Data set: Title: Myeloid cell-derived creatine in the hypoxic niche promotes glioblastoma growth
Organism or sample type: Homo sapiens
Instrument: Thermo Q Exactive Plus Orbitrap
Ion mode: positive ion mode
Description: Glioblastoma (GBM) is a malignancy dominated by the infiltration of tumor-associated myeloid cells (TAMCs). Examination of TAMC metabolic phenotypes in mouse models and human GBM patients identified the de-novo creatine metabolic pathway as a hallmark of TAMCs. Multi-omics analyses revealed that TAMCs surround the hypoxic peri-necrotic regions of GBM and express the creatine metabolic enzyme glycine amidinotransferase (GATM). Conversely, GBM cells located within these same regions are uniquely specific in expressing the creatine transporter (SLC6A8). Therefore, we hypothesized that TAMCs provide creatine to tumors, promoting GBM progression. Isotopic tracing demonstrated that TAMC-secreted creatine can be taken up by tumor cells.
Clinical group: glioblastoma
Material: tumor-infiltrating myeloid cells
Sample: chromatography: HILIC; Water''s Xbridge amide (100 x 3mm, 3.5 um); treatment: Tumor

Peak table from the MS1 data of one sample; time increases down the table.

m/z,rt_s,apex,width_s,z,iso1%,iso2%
73.076,709,2.4e4,44,-,-,-
131.090,709,2.2e4,28,-,-,-
258.218,709,2.1e4,10,-,-,-
126.066,709,1.8e4,14,-,-,-
325.043,711,9.3e4,12,-,-,-
406.041,711,4.3e4,8,-,-,-
686.096,711,3.8e4,12,-,-,-
137.107,711,3.7e4,12,-,-,-
98.060,711,2.4e4,18,-,-,-
242.879,711,1.9e4,18,-,-,-
286.249,713,1.6e5,44,-,-,-
241.130,713,1.6e5,12,-,-,-
160.901,713,1.4e5,56,-,-,-
262.978,713,1.1e5,44,-,-,-
184.062,713,5.2e4,28,-,-,-
194.129,713,2.4e4,32,-,-,-
134.118,713,2.3e4,20,-,-,-
102.066,713,2.2e4,20,-,-,-
147.162,713,2.0e4,22,-,-,-
106.050,713,1.9e4,14,-,-,-
153.090,715,1.8e5,42,-,-,-
155.087,715,7.0e4,38,-,-,-
97.076,715,5.2e4,58,-,-,-
186.043,715,5.0e4,54,-,-,-
156.102,715,2.8e4,10,-,-,-
142.035,715,2.5e4,34,-,-,-
247.240,715,2.3e4,30,-,-,-
115.095,715,1.9e4,14,-,-,-
371.036,717,2.4e5,10,-,-,-
387.010,717,5.9e4,8,-,-,-
83.063,717,5.1e4,32,-,-,-
130.159,717,4.5e4,38,-,-,-
278.955,717,3.2e4,50,-,-,-
318.300,717,2.4e4,42,-,-,-
200.023,719,4.2e5,20,1,8,-
369.000,719,2.3e5,10,-,-,-
156.077,719,1.9e5,18,-,-,-
394.053,719,1.5e5,10,-,-,-
140.002,719,1.5e5,20,-,-,-
645.104,719,1.5e5,14,1,55,-
137.046,719,1.3e5,10,-,-,-
395.196,719,8.9e4,6,-,-,-
615.153,719,8.8e4,8,-,-,-
390.983,719,8.5e4,8,-,-,-
164.930,719,6.3e4,16,-,-,-
445.233,719,5.5e4,40,-,-,-
422.195,719,4.6e4,12,-,-,-
83.063,719,4.5e4,38,-,-,-
166.107,719,3.6e4,48,-,-,-
162.112,719,3.0e4,16,-,-,-
204.123,721,4.4e5,10,-,-,-
661.082,721,3.0e5,20,1,34,-
183.975,721,2.7e5,82,-,-,-
435.027,721,2.5e5,24,1,18,-
390.082,721,2.4e5,24,-,-,-
335.038,721,1.6e5,22,-,-,-
375.089,721,1.4e5,18,-,-,-
472.986,721,1.3e5,8,-,-,-
199.039,721,1.2e5,22,-,-,-
395.058,721,1.2e5,26,-,-,-
335.074,721,9.4e4,8,-,-,-
147.076,721,7.9e4,12,-,-,-
376.064,721,7.6e4,22,-,-,-
328.082,721,4.9e4,12,-,-,-
183.965,721,4.7e4,12,-,-,-
200.164,721,4.6e4,14,-,-,-
260.044,721,4.3e4,26,-,-,-
185.021,721,4.0e4,8,-,-,-
139.018,721,3.8e4,22,-,-,-
181.097,721,3.2e4,18,-,-,-
172.133,721,2.9e4,56,-,-,-
570.962,723,1.2e5,14,-,-,-
533.003,723,7.9e4,20,-,-,-
408.092,723,5.3e4,22,-,-,-
374.105,723,4.9e4,22,-,-,-
190.107,723,4.1e4,28,-,-,-
179.064,723,3.7e4,20,-,-,-
263.205,723,3.5e4,14,-,-,-
548.981,725,4.1e5,22,1,11,-
279.005,725,3.0e5,28,1,10,-
293.112,725,2.2e5,22,-,-,-
260.011,725,1.3e5,24,-,-,-
309.095,725,1.2e5,119,-,-,-
743.081,725,1.2e5,20,1,47,-
305.098,725,1.2e5,8,-,-,-
766.912,725,6.7e4,20,-,-,-
630.979,725,6.4e4,18,-,-,-
332.094,725,4.9e4,28,-,-,-
153.066,725,4.7e4,12,-,-,-
123.085,725,4.4e4,32,-,-,-
228.232,725,3.9e4,28,-,-,-
165.102,725,2.9e4,20,-,-,-
107.254,725,2.7e4,18,-,-,-
744.934,727,3.7e5,22,1,20,-
722.951,727,2.1e5,20,-,-,-
73.273,727,2.0e5,20,-,-,-
430.861,727,2.0e5,24,-,-,-
759.057,727,1.6e5,20,1,35,-
728.956,727,1.1e5,20,-,-,-
275.934,727,1.0e5,32,-,-,-
242.053,727,6.4e4,64,-,-,-
626.815,727,4.3e4,26,-,-,-
279.094,727,4.1e4,18,-,-,-
293.081,729,3.8e5,20,-,-,-
132.066,729,3.7e5,22,-,-,-
293.084,729,3.3e5,20,-,-,-
373.911,729,2.9e5,22,-,-,-
466.978,729,2.6e5,24,-,-,-
316.961,729,2.4e5,28,-,-,-
646.958,729,1.9e5,20,-,-,-
280.964,729,1.9e5,42,-,-,-
608.998,729,1.7e5,22,1,26,-
333.050,729,1.3e5,22,-,-,-
706.974,729,1.2e5,14,-,-,-
247.093,729,1.1e5,18,-,-,-
528.838,729,1.1e5,20,-,-,-
530.992,729,1.0e5,16,-,-,-
857.032,729,9.6e4,18,-,-,-
297.991,729,7.7e4,42,-,-,-
298.000,729,5.7e4,20,-,-,-
760.902,729,5.4e4,22,-,-,-
605.895,729,5.1e4,16,-,-,-
281.952,729,4.8e4,40,-,-,-
195.113,729,3.8e4,64,-,-,-
151.087,729,3.8e4,24,-,-,-
225.001,729,3.5e4,26,-,-,-
564.954,730,1.2e5,22,-,-,-
662.928,730,1.1e5,20,-,-,-
507.918,730,8.1e4,20,-,-,-
414.897,730,7.8e4,26,-,-,-
433.887,730,6.3e4,30,-,-,-
293.041,730,5.4e4,14,-,-,-
858.878,730,4.3e4,22,-,-,-
69.441,730,3.7e4,14,-,-,-
116.068,730,3.5e4,22,-,-,-
290.233,730,3.4e4,32,-,-,-
292.921,730,2.6e4,12,-,-,-
218.984,732,1.8e5,30,-,-,-
433.014,732,1.5e5,18,-,-,-
626.979,732,5.6e4,16,-,-,-
204.087,732,5.5e4,20,-,-,-
114.055,732,4.8e4,30,-,-,-
460.824,732,3.8e4,34,-,-,-
333.041,732,3.8e4,26,-,-,-
648.797,732,3.6e4,56,-,-,-
311.964,732,2.5e4,26,-,-,-
237.979,734,1.1e5,40,-,-,-
842.907,734,1.0e5,20,-,-,-
584.088,734,8.9e4,10,-,-,-
436.879,734,8.3e4,44,-,-,-
302.063,734,6.4e4,10,-,-,-
820.928,734,5.5e4,16,-,-,-
782.885,734,5.0e4,20,-,-,-
336.140,734,5.0e4,8,-,-,-
317.084,734,3.9e4,12,-,-,-
488.959,734,3.6e4,10,-,-,-
395.967,734,3.4e4,12,-,-,-
336.894,734,3.2e4,12,-,-,-
102.055,736,1.2e5,8,-,-,-
338.902,736,1.2e5,44,-,-,-
610.999,736,8.1e4,22,-,-,-
291.082,736,6.9e4,8,-,-,-
335.955,736,6.9e4,26,-,-,-
116.011,736,5.9e4,20,-,-,-
132.077,736,5.9e4,16,-,-,-
144.982,736,5.9e4,52,-,-,-
332.885,736,4.9e4,18,-,-,-
297.916,736,3.8e4,34,-,-,-
222.006,736,3.4e4,14,-,-,-
160.116,736,2.8e4,20,-,-,-
447.068,738,2.5e5,8,-,-,-
100.087,738,5.0e4,32,-,-,-
586.936,738,4.9e4,32,-,-,-
61.048,738,2.0e4,22,-,-,-
234.025,740,7.0e4,8,-,-,-
182.092,740,2.9e4,24,-,-,-
428.176,742,9.0e4,8,-,-,-
162.076,742,2.8e4,10,-,-,-
389.257,742,2.4e4,60,-,-,-
478.835,742,2.0e4,14,-,-,-
174.128,742,1.5e4,30,-,-,-
452.853,744,3.7e4,50,-,-,-
358.876,744,3.5e4,32,-,-,-
200.998,744,2.7e4,20,-,-,-
137.059,744,2.3e4,22,-,-,-
550.829,746,2.3e4,10,-,-,-
145.134,746,1.7e4,18,-,-,-
438.842,748,8.0e4,38,-,-,-
360.884,748,7.1e4,56,-,-,-
318.920,748,6.0e4,62,-,-,-
302.981,748,4.1e4,94,-,-,-
160.920,748,4.0e4,68,-,-,-
186.995,748,2.4e4,64,-,-,-
708.824,748,2.1e4,16,-,-,-
380.858,748,2.0e4,56,-,-,-
301.205,748,1.9e4,56,-,-,-
124.039,748,1.7e4,12,-,-,-
156.102,748,1.3e4,12,-,-,-
158.922,750,3.9e5,216,-,-,-
414.884,750,3.5e5,56,1,15,12
